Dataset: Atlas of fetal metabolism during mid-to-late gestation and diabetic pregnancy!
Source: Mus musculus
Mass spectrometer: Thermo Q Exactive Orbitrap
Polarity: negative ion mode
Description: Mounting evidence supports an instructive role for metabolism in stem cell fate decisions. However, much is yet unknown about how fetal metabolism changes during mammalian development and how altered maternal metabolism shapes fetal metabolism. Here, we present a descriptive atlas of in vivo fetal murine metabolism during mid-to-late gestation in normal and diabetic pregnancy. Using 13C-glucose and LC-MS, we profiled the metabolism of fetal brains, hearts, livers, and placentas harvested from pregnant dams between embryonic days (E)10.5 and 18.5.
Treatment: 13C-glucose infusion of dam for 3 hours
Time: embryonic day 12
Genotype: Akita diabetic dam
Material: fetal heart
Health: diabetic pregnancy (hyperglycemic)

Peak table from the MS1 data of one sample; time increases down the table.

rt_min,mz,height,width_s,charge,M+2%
8.83,563.067,7.8e4,16,-,-
8.83,266.087,7.6e4,22,-,-
8.83,466.013,7.5e4,19,-,-
8.83,140.030,7.3e4,29,-,-
8.83,160.024,5.7e4,19,-,-
8.83,340.996,5.0e4,19,-,-
8.83,726.068,4.6e4,13,-,-
8.83,492.117,4.6e4,19,-,-
8.83,103.030,4.1e4,19,-,-
8.83,232.021,4.0e4,19,-,-
8.83,141.007,3.9e4,25,-,-
8.83,407.106,3.7e4,13,1,-
8.83,179.009,3.6e4,25,-,-
8.83,140.033,3.5e4,16,-,-
8.83,249.014,3.4e4,29,-,-
8.83,318.977,3.4e4,19,-,-
8.83,607.033,3.4e4,13,-,-
8.83,263.941,3.2e4,22,-,-
8.83,318.986,2.8e4,19,-,-
8.83,196.024,2.7e4,29,-,-
8.83,139.966,2.6e4,19,-,-
8.83,205.034,2.3e4,38,-,-
8.83,163.014,2.2e4,25,-,-
8.83,748.051,2.2e4,13,-,-
8.83,138.979,1.8e4,22,-,-
8.83,341.038,1.7e4,36,-,-
8.83,655.118,1.7e4,13,-,-
8.83,199.096,1.4e4,19,-,-
8.83,755.072,1.4e4,13,-,-
8.83,141.091,1.1e4,13,-,-
8.83,520.025,9.6e3,16,-,-
8.88,347.039,2.4e5,19,1,-
8.88,219.061,1.4e5,19,-,-
8.88,139.993,1.3e5,13,-,-
8.88,223.993,8.9e4,25,-,-
8.88,274.140,8.0e4,23,-,-
8.88,201.985,7.9e4,29,-,-
8.88,324.994,6.9e4,22,-,-
8.88,161.008,6.8e4,25,-,-
8.88,370.030,5.9e4,19,-,-
8.88,195.968,5.4e4,25,-,-
8.88,217.988,5.3e4,26,-,-
8.88,167.008,4.7e4,25,-,-
8.88,622.067,4.7e4,19,-,-
8.88,246.072,4.3e4,19,-,-
8.88,488.057,4.2e4,16,-,-
8.88,179.990,4.1e4,22,-,-
8.88,164.034,3.3e4,26,-,-
8.88,329.054,2.8e4,22,-,-
8.88,237.039,2.8e4,26,-,-
8.88,140.003,2.6e4,25,-,-
8.88,235.961,2.4e4,22,-,-
8.88,447.094,2.2e4,19,-,-
8.88,241.959,2.1e4,22,-,-
8.88,317.062,2.0e4,25,-,-
8.88,303.093,2.0e4,13,-,-
8.88,210.986,1.7e4,16,-,-
8.88,340.959,1.7e4,13,-,-
8.88,215.055,1.7e4,19,-,-
8.88,234.028,1.5e4,19,-,-
8.94,182.936,9.6e4,166,-,-
8.94,463.062,3.0e4,13,-,-
8.94,260.124,2.8e4,16,-,-
8.94,267.957,2.7e4,19,-,-
8.94,281.952,2.2e4,20,-,-
8.94,373.080,2.0e4,16,-,-
8.94,542.008,1.9e4,13,-,-
8.94,420.107,1.6e4,19,-,-
8.94,219.983,1.5e4,16,-,-
8.94,248.078,1.2e4,22,-,-
8.99,322.043,1.8e5,20,1,-
8.99,320.074,1.5e5,16,-,-
8.99,400.988,7.4e4,20,-,-
8.99,400.040,6.4e4,23,-,-
8.99,336.070,5.8e4,26,-,-
8.99,281.935,4.5e4,16,-,-
8.99,379.007,3.8e4,19,-,-
8.99,167.001,3.5e4,20,-,-
8.99,422.970,3.4e4,13,-,-
8.99,261.149,1.3e4,32,-,-
9.05,387.116,2.3e5,23,1,-
9.05,259.970,1.6e5,20,-,-
9.05,342.056,6.7e4,16,-,-
9.05,503.160,4.2e4,26,-,-
9.05,236.987,3.2e4,20,-,-
9.05,359.118,3.1e4,13,-,-
9.05,326.988,3.1e4,16,-,-
9.05,103.013,1.8e4,580,-,-
9.05,253.086,1.3e4,249,-,-
9.05,163.075,1.1e4,26,-,-
9.10,140.916,2.3e5,23,-,-
9.10,277.032,2.1e5,16,-,-
9.10,364.065,9.9e4,20,-,-
9.10,122.905,8.8e4,23,-,-
9.10,134.033,7.3e4,23,-,-
9.10,357.946,6.8e4,16,-,-
9.10,321.062,6.3e4,13,-,-
9.10,115.000,6.0e4,13,-,-
9.10,134.011,5.8e4,20,-,-
9.10,201.037,5.1e4,20,-,-
9.10,133.000,4.5e4,20,-,-
9.10,105.018,4.2e4,30,-,-
9.10,238.893,4.0e4,20,-,-
9.10,467.033,3.9e4,13,-,-
9.10,252.038,3.4e4,23,-,-
9.10,335.965,3.1e4,16,-,-
9.10,379.928,2.9e4,16,-,-
9.10,261.037,2.7e4,13,-,-
9.10,115.015,2.4e4,23,-,-
9.10,235.013,2.4e4,16,-,-
9.10,245.102,2.4e4,20,-,-
9.10,222.061,2.3e4,16,-,-
9.10,296.014,2.2e4,13,-,-
9.10,320.996,2.0e4,17,-,-
9.10,281.004,2.0e4,20,-,-
9.10,190.971,1.6e4,26,-,-
9.10,280.035,1.5e4,29,-,-
9.10,182.943,1.5e4,20,-,-
9.10,125.023,1.3e4,20,-,-
9.10,193.107,1.2e4,58,-,-
9.10,152.070,1.2e4,16,-,-
9.16,71.012,1.6e5,23,-,-
9.16,163.023,1.2e5,23,-,-
9.16,299.014,9.2e4,20,-,-
9.16,182.995,8.2e4,36,-,-
9.16,118.012,4.0e4,23,-,-
9.16,565.011,3.9e4,13,-,-
9.16,274.938,3.8e4,17,-,-
9.16,543.028,3.7e4,17,-,-
9.16,307.006,3.6e4,23,-,-
9.16,560.138,3.0e4,20,-,-
9.16,72.016,3.0e4,17,-,-
9.16,220.883,3.0e4,16,-,-
9.16,205.024,2.9e4,30,-,-
9.16,96.957,2.8e4,29,-,-
9.16,396.990,2.7e4,17,-,-
9.16,455.923,2.3e4,13,-,-
9.16,225.998,1.5e4,13,-,-
9.16,189.029,1.4e4,13,-,-
9.21,262.032,1.9e5,26,1,23
9.21,176.935,1.6e5,46,-,-
9.21,308.057,1.4e5,73,-,-
9.21,230.990,1.1e5,16,-,-
9.21,198.003,1.1e5,29,-,-
9.21,133.034,9.3e4,13,-,-
9.21,133.999,8.5e4,13,-,-
9.21,252.972,7.4e4,17,-,-
9.21,174.946,7.2e4,70,-,-
9.21,164.995,6.7e4,16,-,-
9.21,133.003,5.3e4,20,-,-
9.21,254.912,5.1e4,63,-,-
9.21,133.021,5.1e4,23,-,-
9.21,154.995,5.0e4,20,-,-
9.21,360.008,4.5e4,20,-,-
9.21,137.980,4.3e4,30,-,-
9.21,165.074,4.1e4,10,-,-
9.21,231.993,3.3e4,16,-,-
9.21,72.992,3.2e4,33,-,-
9.21,288.996,3.2e4,23,-,-
9.21,404.052,3.1e4,39,-,-
9.21,519.050,2.4e4,13,-,-
9.21,154.013,2.3e4,39,-,-
9.21,96.965,2.1e4,63,-,-
9.21,296.007,2.0e4,95,-,-
9.21,129.999,1.4e4,52,-,-
9.26,292.042,2.2e5,23,-,-
9.26,200.985,1.9e5,20,-,-
9.26,387.009,1.4e5,20,1,29
9.26,293.046,1.3e5,20,-,-
9.26,292.923,1.0e5,30,-,-
9.26,314.904,8.5e4,36,-,-
9.26,132.991,6.4e4,26,-,-
9.26,294.049,4.3e4,16,-,-
9.26,412.881,4.1e4,30,-,-
9.26,82.005,4.0e4,20,-,-
9.26,96.958,3.9e4,42,-,-
9.26,390.019,3.7e4,16,-,-
9.26,96.978,3.6e4,33,-,-
9.26,482.100,3.2e4,16,-,-
9.26,229.071,2.6e4,36,-,-
9.26,295.052,2.4e4,16,-,-
9.26,162.018,2.0e4,23,-,-
9.26,233.020,1.4e4,23,-,-
9.26,169.086,1.4e4,146,-,-
9.32,216.927,1.7e5,63,-,-
9.32,171.999,7.5e4,16,-,-
9.32,336.886,3.8e4,36,-,-
9.32,349.021,3.7e4,16,-,-
9.32,408.990,3.2e4,19,-,-
9.32,266.967,2.7e4,13,-,-
9.32,262.995,2.4e4,16,-,-
9.32,164.987,2.0e4,33,-,-
9.32,506.967,1.9e4,16,-,-
9.32,480.980,1.7e4,19,-,-
9.32,434.863,1.6e4,26,-,-
9.32,504.009,1.5e4,20,-,-
9.32,226.953,1.4e4,465,-,-
9.32,213.185,1.4e4,36,-,-
9.32,414.096,1.3e4,30,-,-
9.32,199.097,1.2e4,521,-,-
